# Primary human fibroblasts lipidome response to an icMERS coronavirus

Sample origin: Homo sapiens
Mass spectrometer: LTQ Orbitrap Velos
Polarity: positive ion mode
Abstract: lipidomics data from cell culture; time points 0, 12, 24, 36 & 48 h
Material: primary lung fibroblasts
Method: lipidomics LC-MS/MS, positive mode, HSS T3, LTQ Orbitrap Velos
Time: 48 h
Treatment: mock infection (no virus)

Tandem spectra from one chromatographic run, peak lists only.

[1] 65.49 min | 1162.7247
(360.3372 29)
(413.1773 24)
(481.3195 22)
(498.5975 29)
(538.6931 22)
(544.2919 28)
(559.8638 31)
(576.5227 32)
(615.5892 36)
(673.8481 21)
(728.7112 36)
(770.7245 38)
(835.8727 50)
(837.2997 29)
(866.4633 100)
(868.5582 23)
(919.7013 30)
(927.1379 21)
(928.8097 42)
(946.0506 31)
(964.0486 26)
(979.7393 31)
(989.6804 60)
(1005.6392 22)
(1105.1449 39)
(1134.2089 25)
(1144.1849 39)
(1145.1709 42)

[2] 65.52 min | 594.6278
(239.1992 9)
(267.2372 28)
(295.2849 25)
(296.3677 2)
(297.3666 3)
(309.3146 3)
(310.3421 12)
(311.2907 3)
(323.3438 17)
(325.3685 4)
(328.3485 13)
(339.4185 3)
(409.4774 3)
(534.6685 4)
(535.6612 3)
(536.6282 83)
(559.7013 13)
(576.6826 100)
(577.6060 84)

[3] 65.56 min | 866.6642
(183.9803 81)
(480.5711 2)
(497.6005 100)
(582.6179 2)
(628.4548 2)
(659.7725 2)
(672.8164 3)
(681.6923 3)
(683.5208 3)
(725.7119 10)
(749.8147 3)
(781.6102 2)
(784.7089 4)
(806.8292 2)
(807.7338 8)
(808.6014 5)
(823.6873 5)
(848.1896 2)
(848.8527 6)

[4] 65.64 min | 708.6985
(184.1488 4)
(185.0695 2)
(407.4306 3)
(409.3849 12)
(435.3341 2)
(563.6317 3)
(581.5829 3)
(585.4956 3)
(603.6964 12)
(632.8022 78)
(633.5953 2)
(645.8343 2)
(650.7238 100)
(651.8448 3)
(652.6909 6)
(653.5888 2)
(663.5349 45)
(673.7585 3)
(690.8127 10)
(691.6671 12)
(700.4476 2)

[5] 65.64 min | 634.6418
(95.0856 2)
(252.2697 12)
(253.2731 13)
(254.2764 4)
(264.2695 78)
(265.2726 100)
(266.2760 31)
(268.3006 3)
(282.2801 20)
(283.2834 24)
(284.2863 7)
(368.3902 2)
(369.3935 4)
(370.3964 2)
(615.6293 3)
(616.6329 4)

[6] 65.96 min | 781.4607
(340.0158 15)
(389.4616 44)
(406.2001 2)
(407.4382 100)
(763.3218 3)
(764.4410 25)

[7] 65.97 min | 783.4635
(209.1221 2)
(263.2470 3)
(277.2848 2)
(291.1078 2)
(294.0235 2)
(340.0891 22)
(341.0731 9)
(342.1287 10)
(389.3971 64)
(390.4265 15)
(391.4827 31)
(392.3125 2)
(407.4067 100)
(408.4352 76)
(409.4122 98)
(599.7220 2)
(600.7244 2)
(723.5909 24)
(724.6688 16)
(765.2838 6)
(766.4241 76)

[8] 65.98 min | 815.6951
(184.0255 100)
(184.9980 13)
(186.0202 4)
(797.8529 19)

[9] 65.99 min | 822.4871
(184.0043 100)
(462.5498 5)
(526.4236 3)
(554.5873 4)
(639.6966 5)
(642.8021 6)
(681.7577 3)
(762.6725 16)
(763.6812 56)
(779.8193 2)
(804.8273 3)

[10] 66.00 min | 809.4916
(125.0000 5)
(146.9822 38)
(184.0739 100)
(185.0775 6)
(586.5933 5)
(603.5380 3)
(604.5586 2)
(625.5176 2)
(626.5856 76)
(750.5806 7)

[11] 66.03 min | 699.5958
(269.2482 4)
(357.2856 53)
(375.3146 15)
(385.3787 3)
(429.3638 100)
(641.6423 2)
(681.6057 58)

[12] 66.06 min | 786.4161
(183.9663 100)
(185.0304 2)
(392.3921 21)
(395.4458 7)
(645.7261 2)
(726.6655 6)
(727.6559 2)
(767.8693 4)
(768.8434 5)

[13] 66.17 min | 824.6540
(184.0226 100)
(641.7072 5)
(683.7328 8)
(764.7571 20)
(765.7396 65)
(781.8038 8)
(806.9050 2)

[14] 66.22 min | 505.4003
(111.1481 5)
(123.1311 12)
(125.0682 7)
(151.0876 14)
(165.0992 7)
(179.1787 7)
(193.0829 9)
(207.1688 5)
(239.2031 5)
(281.2993 4)
(295.2804 5)
(309.3615 4)
(323.3463 6)
(337.3134 10)
(351.3661 9)
(393.4797 11)
(407.4971 7)
(421.4662 11)
(431.4222 6)
(445.4841 9)
(447.3096 15)
(449.5434 15)
(477.4463 6)
(486.8522 11)
(487.5157 100)
(488.4598 20)
(496.1241 12)
(496.9963 14)

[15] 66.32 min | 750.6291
(184.0182 100)
(185.0299 27)
(186.0261 9)
(364.3840 9)
(387.4280 4)
(390.3488 8)
(626.6788 49)
(732.8225 6)

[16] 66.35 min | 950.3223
(107.0977 2)
(113.8409 2)
(146.9836 4)
(149.0453 14)
(177.0780 4)
(184.0738 100)
(207.0329 8)
(209.0120 6)
(221.0851 29)
(222.0846 7)
(223.0642 50)
(224.0643 13)
(225.0437 60)
(226.0439 14)
(239.0950 9)
(240.0943 3)
(251.0956 87)
(252.0963 29)
(281.0510 14)
(282.0545 5)
(299.0621 10)
(300.0623 5)
(325.1136 4)
(355.0704 7)
(368.6798 2)
(426.3539 2)
(667.2386 3)
(702.0976 2)

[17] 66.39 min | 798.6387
(183.9614 100)
(184.9286 3)
(591.7411 2)
(657.7131 6)
(737.5967 4)
(738.6273 44)
(739.6246 38)
(740.7123 2)
(755.6538 3)
(779.8713 2)
(780.8741 5)

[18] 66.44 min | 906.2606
(147.0662 7)
(149.0453 54)
(167.0559 10)
(184.0738 9)
(207.0330 8)
(209.0122 3)
(221.0850 74)
(225.0436 47)
(239.0956 29)
(266.9995 10)
(281.0518 47)
(285.0102 34)
(295.1035 4)
(299.0625 45)
(324.9865 3)
(326.9668 5)
(341.0186 74)
(342.9982 2)
(344.9773 9)
(355.0710 100)
(359.0293 82)
(400.9861 20)
(415.0376 20)
(418.9963 9)
(429.0895 29)
(460.9516 2)
(475.0042 6)
(489.0572 3)

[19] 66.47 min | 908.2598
(149.0452 90)
(184.0739 19)
(221.0849 98)
(222.0857 21)
(223.0822 19)
(225.0437 65)
(239.0952 46)
(281.0516 60)
(282.0516 16)
(283.0487 22)
(285.0101 47)
(287.0071 18)
(299.0628 58)
(300.0630 20)
(301.0596 16)
(341.0181 66)
(342.0180 36)
(343.0162 39)
(355.0708 100)
(356.0708 45)
(357.0683 61)
(359.0291 84)
(360.0298 40)
(361.0268 41)
(400.9840 15)
(415.0377 17)
(429.0892 19)
(431.0866 18)

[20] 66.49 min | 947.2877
(306.0429 13)
(492.5670 24)
(520.5154 25)
(639.5944 14)
(642.6949 14)
(664.3043 9)
(753.9162 15)
(763.7273 24)
(764.8163 16)
(783.9202 10)
(810.7581 9)
(811.7867 8)
(815.6620 15)
(816.9453 13)
(830.7059 11)
(835.8734 24)
(842.7311 9)
(861.8961 57)
(862.8584 74)
(864.8792 28)
(866.0126 18)
(883.9781 12)
(886.4193 16)
(887.6931 100)
(888.7190 40)
(889.4483 13)
(929.0149 97)
(929.9534 61)

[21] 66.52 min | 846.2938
(146.9820 12)
(147.0659 7)
(149.0452 46)
(167.0558 9)
(184.0737 65)
(185.0775 4)
(186.0786 2)
(207.0328 12)
(209.0116 5)
(221.0848 100)
(225.0435 74)
(227.0216 2)
(239.0954 39)
(281.0516 35)
(285.0106 3)
(295.1036 28)
(299.0623 36)
(313.1129 4)
(341.0185 3)
(355.0706 13)
(359.0276 2)
(369.1228 9)
(641.5885 6)
(663.5699 13)
(787.5625 20)

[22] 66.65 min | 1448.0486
(549.5419 6)
(573.7245 6)
(575.5679 9)
(577.7226 9)
(691.3729 8)
(773.8163 9)
(827.5638 12)
(845.6492 31)
(846.5782 10)
(849.5347 5)
(853.5223 65)
(855.6641 63)
(856.5671 7)
(871.5073 91)
(872.6122 23)
(873.6398 100)
(874.5643 11)
(875.6414 11)
(881.6127 14)
(897.5239 5)
(898.9624 11)
(899.6688 41)
(1124.3884 7)
(1387.3547 8)
(1412.2521 6)
(1429.1680 7)
(1430.1597 12)
(1430.8306 5)

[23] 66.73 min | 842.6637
(183.9836 100)
(185.0111 2)
(578.6133 3)
(657.7543 11)
(701.7578 55)
(782.6898 3)
(783.6963 8)
(784.8577 3)
(795.8471 2)
(824.1337 3)
(824.9515 8)

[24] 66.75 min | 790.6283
(184.0281 100)
(185.0136 16)
(186.0637 3)
(605.6685 24)
(649.7683 7)
(666.7538 11)
(772.8557 5)

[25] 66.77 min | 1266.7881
(326.1756 22)
(405.3423 24)
(588.1019 19)
(669.4504 27)
(703.7684 14)
(797.8475 13)
(942.1182 21)
(945.7843 39)
(971.0808 33)
(981.1120 12)
(1015.5866 18)
(1027.0356 18)
(1085.0171 13)
(1093.9985 60)
(1110.1073 27)
(1146.2264 14)
(1165.0260 21)
(1166.2767 18)
(1172.9095 25)
(1208.3136 26)
(1221.4833 22)
(1224.4139 25)
(1234.5704 15)
(1241.4918 20)
(1249.5085 43)
(1250.2791 100)
(1252.1278 25)
(1258.3157 43)

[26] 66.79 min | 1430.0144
(576.3797 21)
(577.6592 10)
(579.6180 13)
(603.6684 16)
(606.7034 16)
(635.8779 10)
(847.9088 13)
(853.5953 34)
(855.8846 15)
(941.4871 13)
(1164.9602 12)
(1188.4752 14)
(1195.0867 12)
(1197.7618 13)
(1227.9932 13)
(1259.0465 22)
(1294.8969 11)
(1301.2256 13)
(1311.5730 18)
(1331.2228 14)
(1340.2621 14)
(1373.4723 11)
(1383.1222 19)
(1385.2987 13)
(1396.8217 19)
(1412.3280 27)
(1413.0896 20)
(1430.0171 100)

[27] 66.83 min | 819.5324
(95.0855 6)
(97.1013 3)
(109.1013 4)
(111.1166 2)
(123.1170 3)
(124.9998 3)
(146.9825 2)
(184.0738 100)
(185.0775 20)
(186.0782 12)
(322.0147 10)

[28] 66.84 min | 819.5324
(184.0518 11)
(185.0334 3)
(185.9946 3)
(322.0241 14)
(371.1336 3)
(375.4540 2)
(445.5418 53)
(463.5040 100)
(464.1400 3)
(634.7985 16)
(678.7546 5)
(759.1896 3)
(760.6535 21)
(801.1105 6)
(802.0302 10)
(802.6742 12)
(810.5681 3)

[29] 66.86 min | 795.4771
(184.0170 71)
(184.9858 4)
(264.2952 3)
(340.0214 7)
(403.4468 33)
(421.4728 65)
(589.8311 3)
(611.7289 5)
(612.7851 8)
(614.8560 3)
(633.4279 2)
(653.6612 4)
(654.7225 16)
(664.9001 3)
(697.6589 4)
(735.6237 100)
(736.6599 80)
(737.7614 5)
(738.8531 3)
(739.7686 6)
(760.0708 2)
(776.9644 5)
(777.8548 13)
(778.6157 13)

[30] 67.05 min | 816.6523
(184.0061 100)
(184.9977 19)
(185.9681 5)
(632.7818 3)
(675.7496 3)
(676.7826 35)
(757.9061 3)
(758.6919 7)
(799.7653 12)

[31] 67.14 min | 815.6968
(184.0113 100)
(184.9841 13)
(186.0145 4)
(797.8256 24)

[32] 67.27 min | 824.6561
(183.9895 50)
(641.6534 6)
(683.7446 2)
(764.7113 16)
(765.7098 100)
(806.7244 2)

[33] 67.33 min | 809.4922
(183.9950 6)
(339.9854 16)
(417.4706 53)
(435.4616 100)
(625.5579 5)
(626.6627 6)
(711.6959 4)
(749.5939 30)
(750.6585 92)
(792.3149 17)

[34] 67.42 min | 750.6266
(184.0074 100)
(184.9997 25)
(185.9846 10)
(361.3699 3)
(364.2586 9)
(387.3568 3)
(390.2928 8)
(479.5740 8)
(493.5518 5)
(609.6399 3)
(626.6895 35)
(732.6910 9)
(733.6268 4)

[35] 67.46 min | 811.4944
(184.0320 18)
(263.2499 3)
(292.3537 3)
(340.0953 25)
(341.0248 5)
(342.0390 15)
(419.5100 42)
(434.3137 2)
(435.4972 100)
(436.4781 51)
(437.5040 89)
(438.1273 3)
(627.7054 7)
(628.5613 7)
(750.7559 4)
(751.6123 80)
(752.6449 52)
(791.8093 2)
(792.9364 6)
(793.9761 12)
(794.6050 28)

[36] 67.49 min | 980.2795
(141.0285 3)
(147.0662 10)
(149.0453 100)
(167.0559 15)
(207.0328 8)
(221.0849 96)
(223.0622 4)
(225.0437 76)
(239.0956 43)
(266.9979 13)
(281.0517 93)
(285.0105 39)
(295.1026 5)
(299.0626 95)
(326.9668 7)
(341.0185 87)
(342.9976 5)
(344.9773 22)
(355.0709 100)
(359.0294 87)
(400.9855 17)
(415.0375 47)
(418.9980 5)
(429.0901 20)
(443.3637 4)
(475.0065 7)
(507.0261 3)
(614.1331 4)

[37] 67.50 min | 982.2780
(147.0654 10)
(149.0452 100)
(150.0449 13)
(151.0421 12)
(167.0560 16)
(221.0851 62)
(222.0859 15)
(225.0435 61)
(226.0428 16)
(227.0401 13)
(239.0965 20)
(267.0002 10)
(281.0514 73)
(282.0510 21)
(283.0502 13)
(285.0102 47)
(299.0628 50)
(300.0637 20)
(301.0592 18)
(341.0180 45)
(342.0173 18)
(343.0173 21)
(344.9775 17)
(355.0714 19)
(359.0293 47)
(360.0291 21)
(361.0262 20)
(400.9849 10)

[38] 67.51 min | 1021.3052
(104.1064 6)
(184.0739 68)
(195.2487 5)
(197.2343 5)
(207.9612 6)
(264.2691 9)
(311.9488 5)
(328.9588 14)
(329.9616 33)
(330.9616 100)
(333.6730 5)
(354.0722 5)
(388.0334 15)
(389.0352 33)
(390.0347 94)
(406.2893 6)
(496.5456 47)
(497.5502 45)
(524.5761 41)
(525.5817 46)
(585.3784 5)
(771.0040 5)
(808.5822 10)
(820.5847 25)
(838.5898 11)
(918.5630 7)
(955.4053 5)
(978.1417 6)

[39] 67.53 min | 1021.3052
(329.1016 6)
(330.0541 4)
(330.9579 18)
(388.0851 9)
(389.1628 8)
(390.0621 27)
(496.7061 61)
(497.7177 52)
(511.6580 5)
(524.6750 71)
(525.7333 68)
(635.0574 5)
(808.7252 4)
(819.6804 7)
(820.7225 6)
(837.7051 12)
(838.7549 12)
(855.0527 4)
(873.1886 4)
(881.0355 5)
(933.0165 4)
(946.9824 4)
(961.6959 67)
(962.7549 100)
(964.1393 8)
(985.2135 4)
(1003.0780 18)
(1004.1279 11)

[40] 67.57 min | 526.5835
(507.7067 100)
(508.6629 9)

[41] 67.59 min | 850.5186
(184.0249 77)
(666.7735 4)
(667.7880 7)
(709.8044 4)
(768.7582 2)
(790.1577 3)
(790.7994 79)
(791.7614 100)
(807.8592 4)

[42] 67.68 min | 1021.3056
(331.0052 8)
(390.1097 31)
(496.5714 7)
(498.7272 23)
(525.0649 5)
(526.6599 8)
(619.7000 5)
(639.7498 6)
(645.4312 5)
(658.6374 9)
(691.8004 8)
(812.0601 8)
(833.8333 10)
(838.8884 11)
(839.7931 10)
(840.8880 5)
(879.0952 6)
(884.0547 6)
(938.7156 9)
(961.9828 9)
(963.6324 100)
(964.7658 30)
(965.9222 5)
(980.8654 11)
(988.0094 8)
(993.6210 9)
(1005.2193 51)
(1006.1824 37)

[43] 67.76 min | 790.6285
(183.9730 100)
(184.9631 11)
(185.9507 3)
(519.4907 4)
(547.5264 2)
(605.6371 43)
(649.5339 8)
(666.6650 11)
(747.5767 3)
(772.7954 6)
(773.8521 4)

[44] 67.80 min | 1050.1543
(524.7445 56)
(525.7032 100)
(526.6603 50)

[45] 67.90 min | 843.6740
(183.9881 100)
(185.0580 18)
(185.9497 4)
(658.7814 4)
(702.7601 4)
(783.7664 2)
(784.7473 4)
(807.9859 3)
(825.0129 3)
(825.8682 33)

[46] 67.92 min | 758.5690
(184.0112 100)
(264.2555 12)
(281.0783 3)
(392.4127 3)
(474.5286 3)
(502.5272 36)
(503.2440 5)
(617.6794 18)
(698.6932 4)
(699.6027 7)
(739.8296 3)
(740.9348 12)
(741.7706 2)

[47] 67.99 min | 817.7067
(183.9953 100)
(184.9935 27)
(185.9923 7)
(799.7692 28)

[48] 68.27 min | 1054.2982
(147.0661 9)
(149.0453 58)
(167.0559 12)
(207.0327 11)
(209.0125 6)
(221.0849 78)
(225.0436 51)
(239.0955 33)
(266.9996 13)
(281.0517 68)
(283.0304 3)
(285.0104 37)
(295.1044 5)
(299.0624 70)
(324.9853 3)
(326.9663 7)
(341.0185 50)
(344.9771 18)
(355.0709 100)
(359.0291 54)
(390.0367 3)
(400.9855 17)
(415.0378 36)
(418.9955 7)
(429.0889 15)
(460.9542 3)
(475.0031 5)

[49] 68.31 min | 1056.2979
(147.0661 14)
(149.0452 100)
(167.0558 19)
(207.0328 13)
(221.0849 75)
(222.0861 13)
(223.0818 14)
(225.0435 77)
(226.0437 16)
(239.0953 30)
(266.9996 23)
(281.0517 68)
(282.0522 24)
(283.0491 15)
(285.0101 61)
(286.0100 18)
(287.0071 13)
(299.0621 68)
(300.0623 23)
(301.0597 16)
(341.0182 39)
(342.0188 16)
(344.9768 24)
(355.0704 32)
(359.0291 40)
(360.0288 15)
(361.0267 16)
(400.9856 17)

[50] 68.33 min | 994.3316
(147.0654 6)
(149.0451 49)
(161.9539 4)
(167.0558 8)
(184.0732 11)
(207.0329 14)
(221.0847 100)
(225.0435 83)
(239.0958 40)
(249.9109 5)
(260.7184 4)
(269.0190 5)
(281.0516 40)
(295.1045 12)
(299.0618 27)
(305.9491 4)
(330.9571 7)
(355.0707 12)
(360.8252 4)
(392.1025 4)
(396.3314 4)
(450.4466 4)
(533.9517 4)
(621.2402 5)
(756.6889 5)
(792.5375 5)
(840.6620 4)
(909.5299 4)

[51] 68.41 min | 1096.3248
(487.4216 8)
(491.3354 11)
(518.6108 7)
(586.2070 10)
(621.6271 8)
(641.7245 7)
(692.7701 9)
(715.6921 8)
(770.6900 9)
(882.0098 14)
(889.0373 9)
(902.6297 18)
(911.8817 7)
(938.4550 12)
(967.9314 9)
(969.0005 13)
(992.1772 12)
(1001.2175 14)
(1009.0930 10)
(1034.1992 34)
(1036.2351 35)
(1037.0426 21)
(1039.0831 6)
(1043.1776 8)
(1049.2932 7)
(1060.1006 11)
(1078.2565 100)
(1079.3156 41)
